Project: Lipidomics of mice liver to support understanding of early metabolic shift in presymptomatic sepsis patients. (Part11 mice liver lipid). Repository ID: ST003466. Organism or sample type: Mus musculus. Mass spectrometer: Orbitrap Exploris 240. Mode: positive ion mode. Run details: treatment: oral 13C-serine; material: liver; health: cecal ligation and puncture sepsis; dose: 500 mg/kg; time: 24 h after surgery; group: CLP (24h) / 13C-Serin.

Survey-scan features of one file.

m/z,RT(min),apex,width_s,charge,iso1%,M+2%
243.183,0.55,9.8e6,3,2,27,-
485.359,0.55,6.4e6,3,1,29,5
384.772,0.55,5.6e6,3,2,46,-
202.180,0.56,1.8e7,3,1,13,-
316.212,0.58,3.3e7,3,1,17,-
300.217,0.58,3.6e6,3,-,-,-
272.186,0.58,2.5e6,3,-,-,-
230.175,0.59,2.0e6,3,-,-,-
221.111,0.60,4.6e7,3,1,12,4
279.116,0.60,1.1e7,3,1,17,-
599.390,0.60,9.8e6,3,1,37,-
300.199,0.60,5.0e6,3,2,40,-
460.254,0.60,1.5e6,3,-,-,-
257.180,0.60,1.3e6,3,-,-,-
513.353,0.61,3.3e6,3,1,29,-
430.368,0.61,1.9e6,3,-,-,-
238.099,0.62,3.4e8,3,1,14,32
207.057,0.62,1.6e7,3,1,15,33
220.089,0.62,9.3e6,3,1,17,28
202.078,0.62,7.9e6,3,1,11,-
441.788,0.62,5.4e6,3,2,55,-
882.568,0.62,2.0e6,3,-,-,-
203.086,0.62,1.4e6,3,-,-,-
430.244,0.64,1.2e7,3,1,25,-
224.084,0.64,5.5e6,4,1,12,36
444.384,0.64,2.1e6,3,1,33,-
583.377,0.65,1.3e6,5,2,97,-
293.084,0.67,4.0e6,3,-,-,-
344.207,0.67,2.5e6,3,1,21,-
713.422,0.69,3.7e6,4,1,43,11
205.079,0.71,5.3e7,3,1,11,5
471.073,0.71,5.8e6,3,-,-,-
267.001,0.71,3.6e6,3,-,-,-
473.071,0.71,2.7e6,3,-,-,-
268.999,0.71,1.7e6,3,-,-,-
449.348,0.72,1.4e7,3,1,29,-
376.259,0.72,5.9e6,3,1,19,-
393.286,0.73,7.6e6,3,1,25,-
627.385,0.73,1.4e6,3,-,-,-
415.211,0.74,5.1e8,3,1,25,4
488.301,0.74,2.7e8,3,1,31,6
460.269,0.74,1.8e8,3,1,28,5
432.238,0.74,1.6e8,3,1,26,5
474.285,0.74,4.6e7,3,1,30,5
453.167,0.74,1.7e7,3,1,27,8
846.442,0.74,1.6e7,3,1,41,-
202.078,0.74,1.5e7,3,1,14,-
281.138,0.74,1.3e7,3,1,18,-
458.254,0.74,1.2e7,3,1,33,-
437.193,0.74,9.6e6,4,1,27,-
295.117,0.74,7.4e6,3,1,20,-
397.201,0.74,5.9e6,3,1,31,-
502.316,0.74,5.1e6,3,1,32,-
446.253,0.74,3.9e6,3,1,29,-
516.332,0.74,3.3e6,3,-,-,-
299.121,0.74,2.8e6,3,-,-,-
514.297,0.74,2.2e6,4,1,27,39
473.264,0.74,1.4e6,3,-,-,-
486.266,0.74,1.4e6,4,-,-,-
736.354,0.75,3.4e6,3,1,46,-
203.086,0.75,3.0e6,3,-,-,-
223.064,0.76,1.8e6,5,-,-,-
325.027,0.76,1.5e6,3,-,-,-
250.119,0.77,4.1e6,3,-,-,-
245.111,0.86,2.1e6,3,1,15,-
223.064,0.88,1.6e6,3,-,-,-
568.340,0.99,6.0e7,3,1,35,9
526.293,1.02,1.1e7,4,1,32,9
472.342,1.02,1.4e6,3,1,29,-
544.340,1.03,2.1e7,3,1,34,8
520.340,1.07,4.2e7,3,1,33,7
297.082,1.07,7.4e6,3,-,-,-
223.064,1.07,5.0e6,3,-,-,-
389.112,1.07,4.3e6,3,1,33,19
434.170,1.07,3.4e6,3,1,33,22
299.062,1.07,2.8e6,3,-,-,-
371.101,1.07,2.6e6,3,1,24,17
411.094,1.07,2.2e6,3,1,35,17
427.068,1.07,1.8e6,3,1,31,25
298.082,1.07,1.5e6,3,-,-,-
502.293,1.08,4.0e6,3,1,32,8
424.342,1.11,2.4e6,3,1,25,-
282.279,1.22,1.4e6,3,1,26,8
522.355,1.32,7.3e6,3,-,-,-
496.340,1.33,1.2e8,4,1,30,7
634.291,1.33,2.2e6,3,1,36,8
518.322,1.34,3.5e6,3,1,30,-
426.358,1.39,1.5e6,4,1,28,-
529.399,1.40,9.1e6,3,1,30,5
454.293,1.40,8.3e6,3,1,26,7
463.131,1.41,3.2e7,3,1,43,27
371.101,1.41,1.6e7,3,1,32,17
508.188,1.41,1.6e7,3,1,44,28
297.082,1.41,1.3e7,3,-,-,-
522.355,1.41,1.2e7,5,1,36,8
445.120,1.41,1.2e7,3,1,38,25
223.064,1.41,1.1e7,3,-,-,-
480.157,1.41,6.8e6,3,1,44,22
299.062,1.41,5.1e6,3,-,-,-
485.113,1.41,4.8e6,3,1,39,27
501.087,1.41,4.6e6,3,1,36,29
298.082,1.41,2.7e6,3,-,-,-
522.204,1.41,2.2e6,3,1,50,28
202.078,1.41,2.0e6,5,1,16,-
355.070,1.41,2.0e6,3,1,31,20
299.078,1.41,1.9e6,3,1,14,-
281.051,1.41,1.5e6,3,-,-,-
224.062,1.41,1.5e6,3,1,8,-
225.043,1.41,1.3e6,3,-,-,-
604.363,1.42,3.2e6,3,1,49,8
531.274,1.43,1.9e6,3,1,34,10
480.309,1.49,2.9e6,4,1,30,6
510.356,1.59,1.6e6,4,1,29,6
524.371,1.90,7.9e7,4,1,32,8
546.353,1.90,1.9e6,4,1,35,10
269.226,1.97,3.4e6,3,1,17,-
286.229,1.97,2.6e6,4,1,22,-
255.211,1.97,1.8e6,4,1,24,-
298.347,1.98,1.6e6,4,1,23,-
575.105,1.99,2.6e6,3,1,57,38
559.131,1.99,1.6e6,3,1,56,45
554.176,2.00,9.4e7,4,1,49,34
371.101,2.00,7.1e7,4,1,31,19
582.207,2.00,2.2e7,4,1,50,36
537.149,2.00,2.2e7,4,1,50,31
482.324,2.00,1.6e7,4,1,29,7
519.139,2.00,7.2e6,4,1,50,32
355.070,2.00,5.3e6,4,1,27,16
596.223,2.00,3.2e6,4,1,60,44
223.064,2.00,2.5e6,4,-,-,-
202.078,2.01,4.1e6,5,1,9,-
284.331,2.03,4.0e6,4,1,23,3
686.574,2.15,1.2e7,4,1,41,10
691.529,2.15,9.5e6,5,1,41,10
353.266,2.15,5.5e6,4,1,22,3
745.514,2.15,5.0e6,3,1,46,11
685.577,2.15,2.7e6,4,-,-,-
707.503,2.15,2.5e6,5,1,42,14
690.533,2.15,2.2e6,5,-,-,-
415.237,2.17,4.0e6,5,1,21,3
714.605,2.18,2.3e6,7,1,42,11
533.280,2.19,3.2e7,4,1,40,8
742.637,2.19,1.6e6,7,1,47,-
371.101,2.22,2.7e6,5,1,37,18
440.410,2.24,4.7e7,4,1,30,5
593.158,2.90,4.3e6,4,1,47,46
670.242,2.90,2.6e6,5,1,62,37
633.150,2.90,1.9e6,4,1,49,44
355.070,2.90,1.9e6,4,1,32,23
628.195,2.91,1.9e8,4,1,59,42
371.101,2.91,1.5e7,4,1,29,18
223.064,2.91,9.7e6,5,-,-,-
611.168,2.91,9.1e6,4,1,55,37
445.120,2.91,4.7e6,4,1,44,24
649.124,2.91,3.4e6,4,1,62,54
224.063,2.91,1.5e6,4,-,-,-
656.226,2.92,1.9e7,5,1,66,45
202.078,2.92,5.4e6,4,1,11,-
381.298,3.13,1.4e7,4,1,24,4
742.637,3.13,1.0e7,4,1,45,12
801.576,3.13,4.8e6,3,1,50,14
741.640,3.13,2.7e6,3,-,-,-
739.606,3.13,2.1e6,4,1,51,-
763.565,3.13,1.8e6,5,1,46,14
359.316,3.13,1.5e6,3,1,20,-
741.582,3.13,1.3e6,3,1,39,12
747.592,3.14,5.3e6,5,1,49,11
443.268,3.14,3.2e6,5,1,25,5
511.256,3.14,1.4e6,6,1,22,-
770.668,3.17,2.1e6,6,1,46,-
798.699,3.17,1.8e6,5,1,48,12
445.120,3.22,5.0e6,4,1,40,26
522.204,3.22,4.3e6,4,1,45,27
468.441,3.27,2.4e7,4,1,31,5
371.316,3.31,5.4e6,3,1,25,3
393.298,3.31,3.1e6,3,1,25,4
416.373,3.31,1.9e6,3,1,25,4
444.405,3.31,1.4e6,3,1,26,5
723.588,3.43,2.1e6,3,1,46,11
362.298,3.43,1.8e6,3,2,54,-
538.145,3.57,5.1e6,4,1,49,32
521.118,3.57,4.1e6,3,1,44,30
723.588,3.62,1.9e6,4,1,49,11
532.391,3.67,5.2e6,4,1,35,7
504.360,3.67,1.8e6,4,1,35,6
476.329,3.68,1.8e6,4,1,33,5
459.302,3.68,1.8e6,4,1,29,7
540.426,3.72,8.3e6,4,1,36,-
702.213,3.73,2.9e8,4,1,69,51
730.245,3.73,2.6e7,3,1,68,53
884.543,3.73,5.3e6,4,1,55,17
445.120,3.73,3.8e6,4,1,34,33
667.176,3.73,3.8e6,3,-,-,-
744.262,3.73,3.8e6,5,1,62,51
723.142,3.73,3.4e6,5,1,55,58
685.187,3.73,3.2e6,4,-,-,-
668.178,3.73,2.7e6,3,-,-,-
371.101,3.73,2.7e6,4,1,40,-
669.175,3.73,2.2e6,4,1,50,-
758.276,3.74,4.2e6,4,1,66,37
